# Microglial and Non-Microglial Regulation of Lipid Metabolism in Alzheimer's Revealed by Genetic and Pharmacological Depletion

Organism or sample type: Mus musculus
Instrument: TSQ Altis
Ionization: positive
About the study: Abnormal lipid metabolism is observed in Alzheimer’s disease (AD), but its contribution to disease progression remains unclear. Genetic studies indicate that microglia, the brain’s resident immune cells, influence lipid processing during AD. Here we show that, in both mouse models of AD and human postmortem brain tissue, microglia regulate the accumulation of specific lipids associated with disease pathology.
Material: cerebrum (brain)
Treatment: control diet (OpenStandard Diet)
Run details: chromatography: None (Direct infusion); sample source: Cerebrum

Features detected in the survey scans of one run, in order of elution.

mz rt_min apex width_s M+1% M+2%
995.2 6.61 2.1e5 9 - -
609.7 6.61 1.7e5 6 - -
991.6 6.63 2.5e5 14 - -
944.2 6.63 2.2e5 4 - -
969.1 6.63 2.1e5 10 - -
879.2 6.64 2.6e5 20 - -
685.8 6.64 2.1e5 9 - -
616.7 6.64 1.6e5 5 - -
907.6 6.65 2.7e5 38 - -
615.0 6.65 2.6e5 8 - -
868.2 6.65 2.5e5 6 - -
952.2 6.65 2.2e5 16 - -
685.0 6.65 2.2e5 6 - -
918.9 6.67 2.7e5 36 - -
910.0 6.68 2.6e5 6 - -
940.1 6.68 2.4e5 9 - -
650.5 6.68 2.3e5 44 - -
609.2 6.69 2.7e5 42 - -
911.0 6.69 2.5e5 9 - -
659.6 6.69 2.5e5 29 - -
933.3 6.69 2.5e5 15 - -
940.9 6.69 2.5e5 7 - -
640.4 6.69 2.4e5 10 - -
646.3 6.69 1.8e5 6 - -
628.7 6.69 1.7e5 11 - -
936.2 6.71 2.5e5 17 - -
949.0 6.71 2.5e5 21 - -
603.1 6.71 2.4e5 11 - -
924.2 6.71 2.1e5 9 - -
942.1 6.72 2.6e5 156 - -
641.4 6.72 2.6e5 67 - -
953.0 6.72 2.4e5 14 - -
658.9 6.72 2.1e5 15 - -
613.7 6.72 1.6e5 4 - -
986.8 6.73 2.7e5 5 - -
626.6 6.73 1.7e5 12 - -
905.2 6.73 1.4e5 9 - -
678.2 6.75 2.7e5 20 - -
932.3 6.75 2.7e5 10 - -
980.5 6.75 2.6e5 164 - -
989.4 6.75 2.5e5 21 - -
964.0 6.75 2.4e5 14 - -
663.9 6.75 2.1e5 11 - -
610.1 6.75 1.6e5 21 - -
947.6 6.76 2.7e5 10 - -
916.9 6.76 2.6e5 14 - -
662.1 6.76 2.4e5 11 - -
992.8 6.76 2.4e5 8 - -
611.1 6.77 2.7e5 36 64 -
619.3 6.77 2.6e5 28 - -
640.0 6.77 2.6e5 7 - -
658.0 6.77 2.6e5 15 - -
714.1 6.77 2.5e5 10 - -
641.6 6.77 2.3e5 11 - -
957.2 6.77 2.2e5 18 - -
956.3 6.77 2.2e5 5 - -
970.2 6.77 2.2e5 4 - -
935.2 6.79 2.5e5 9 - -
951.3 6.79 2.5e5 14 - -
634.9 6.79 2.4e5 10 - -
612.4 6.79 2.4e5 167 - -
989.8 6.79 2.4e5 14 96 -
608.2 6.79 1.7e5 7 - -
627.9 6.80 2.4e5 27 - -
866.0 6.80 1.8e5 6 - -
876.1 6.81 2.7e5 8 - -
664.4 6.81 2.5e5 9 - -
975.4 6.81 2.2e5 137 - -
954.8 6.83 2.7e5 180 - -
967.5 6.83 2.6e5 154 - -
662.5 6.83 2.5e5 21 - -
910.2 6.84 2.7e5 13 - -
994.5 6.84 2.3e5 148 - -
656.5 6.84 2.0e5 15 - -
706.3 6.85 2.6e5 7 - -
619.0 6.85 2.6e5 11 - -
911.4 6.85 2.5e5 14 - -
615.1 6.85 2.5e5 6 - -
685.0 6.85 2.3e5 140 - -
686.1 6.85 2.2e5 10 - -
618.4 6.87 2.6e5 175 - -
974.7 6.87 2.6e5 14 - -
964.5 6.87 2.6e5 137 - -
649.3 6.87 2.3e5 144 - -
977.4 6.87 2.3e5 5 - -
605.9 6.87 2.3e5 14 - -
626.1 6.87 2.2e5 13 - -
864.1 6.87 2.2e5 4 - -
906.9 6.87 1.8e5 5 - -
951.7 6.88 2.7e5 4 - -
983.1 6.88 2.5e5 137 - -
994.0 6.88 2.4e5 129 91 -
640.9 6.88 2.3e5 10 - -
626.9 6.88 2.0e5 9 - -
644.6 6.88 1.9e5 35 - -
956.1 6.89 2.7e5 131 - -
952.6 6.89 2.6e5 4 - -
664.8 6.89 2.6e5 137 - -
917.4 6.89 2.6e5 6 - -
906.2 6.89 2.1e5 6 - -
977.7 6.91 2.6e5 174 - -
728.8 6.91 2.4e5 6 - -
984.8 6.91 2.2e5 10 - -
979.9 6.91 2.2e5 7 - -
643.2 6.91 2.2e5 139 - -
981.9 6.91 2.0e5 10 - -
919.8 6.92 2.6e5 152 90 -
904.3 6.92 2.6e5 6 - -
961.3 6.92 2.5e5 25 - -
634.4 6.92 2.3e5 164 - -
987.2 6.92 2.3e5 6 - -
965.3 6.92 2.1e5 132 - -
642.5 6.92 2.1e5 139 - -
909.9 6.92 1.6e5 8 - -
996.8 6.93 2.6e5 4 86 -
947.5 6.93 2.5e5 134 - -
672.2 6.93 2.4e5 135 - -
617.8 6.93 2.3e5 162 - -
966.9 6.93 2.2e5 133 - -
616.9 6.93 2.2e5 6 - -
635.0 6.95 2.7e5 128 - -
974.2 6.95 2.6e5 142 - -
940.0 6.95 2.6e5 6 - -
636.5 6.95 2.3e5 153 - -
639.7 6.95 2.1e5 6 - -
660.5 6.95 1.8e5 5 - -
952.2 6.96 2.7e5 5 - -
668.4 6.96 2.5e5 179 - -
991.9 6.96 2.4e5 138 - -
918.1 6.96 2.3e5 3 - -
633.1 6.96 2.3e5 127 - -
619.7 6.96 2.3e5 13 - -
606.7 6.96 2.2e5 5 - -
666.2 6.96 2.2e5 7 - -
638.8 6.97 2.7e5 5 - -
987.8 6.97 2.5e5 148 - -
620.6 6.97 2.4e5 7 - -
990.1 6.97 2.3e5 8 - -
608.0 6.97 1.4e5 4 - -
947.0 6.99 2.5e5 140 - -
907.9 6.99 2.5e5 137 - -
925.1 6.99 2.4e5 10 - -
603.2 6.99 2.4e5 130 - -
937.7 7.00 2.7e5 135 - -
978.2 7.00 2.7e5 132 - -
677.8 7.00 2.7e5 128 - -
990.6 7.00 2.5e5 147 - -
952.6 7.00 2.4e5 134 - -
616.4 9.02 2.5e5 149 - -
989.7 9.04 2.3e5 141 - -
598.2 9.04 2.0e5 14 - -
523.2 9.04 2.0e5 33 - -
972.9 9.04 1.7e5 125 - -
995.2 9.07 2.4e5 129 - -
660.9 9.07 2.0e5 131 - -
596.3 9.09 2.5e5 23 - -
894.1 9.09 2.5e5 147 - -
558.9 9.09 2.3e5 8 - -
497.2 9.09 2.3e5 18 - -
458.3 9.09 1.6e5 9 - -
518.2 9.09 1.6e5 13 - -
399.2 9.11 2.7e5 60 - -
703.0 9.11 2.6e5 14 - -
945.9 9.11 2.6e5 165 - -
959.6 9.11 2.3e5 133 - -
660.2 9.11 2.1e5 133 - -
608.4 9.11 2.0e5 129 - -
380.2 9.11 1.8e5 10 - -
376.2 9.13 2.7e5 60 - -
493.2 9.13 2.5e5 59 - -
566.4 9.13 2.4e5 13 - -
997.7 9.13 2.0e5 16 - -
392.2 9.13 1.9e5 23 - -
974.9 9.15 2.7e5 10 - -
401.2 9.15 2.1e5 22 - -
590.5 9.15 1.7e5 20 - -
995.7 9.17 2.7e5 161 - -
963.6 9.17 2.7e5 177 96 -
394.2 9.17 2.6e5 60 - -
992.6 9.17 2.4e5 34 - -
621.7 9.17 2.2e5 8 - -
495.3 9.17 1.7e5 18 - -
663.1 9.20 2.5e5 141 - -
988.9 9.20 2.4e5 155 - -
641.5 9.20 2.4e5 10 - -
591.4 9.20 2.3e5 10 - -
656.6 9.20 2.0e5 8 - -
464.2 9.20 1.9e5 20 - -
420.2 9.20 1.8e5 18 - -
452.2 9.20 1.7e5 16 - -
424.2 9.20 1.7e5 18 - -
953.5 9.22 2.6e5 159 - -
485.2 9.22 2.6e5 57 - -
948.3 9.22 2.5e5 12 - -
961.8 9.22 2.5e5 183 - -
385.1 9.22 2.5e5 60 - -
986.9 9.24 2.7e5 158 - -
950.8 9.24 2.7e5 196 - -
678.0 9.24 2.6e5 183 - -
471.2 9.24 2.4e5 36 - -
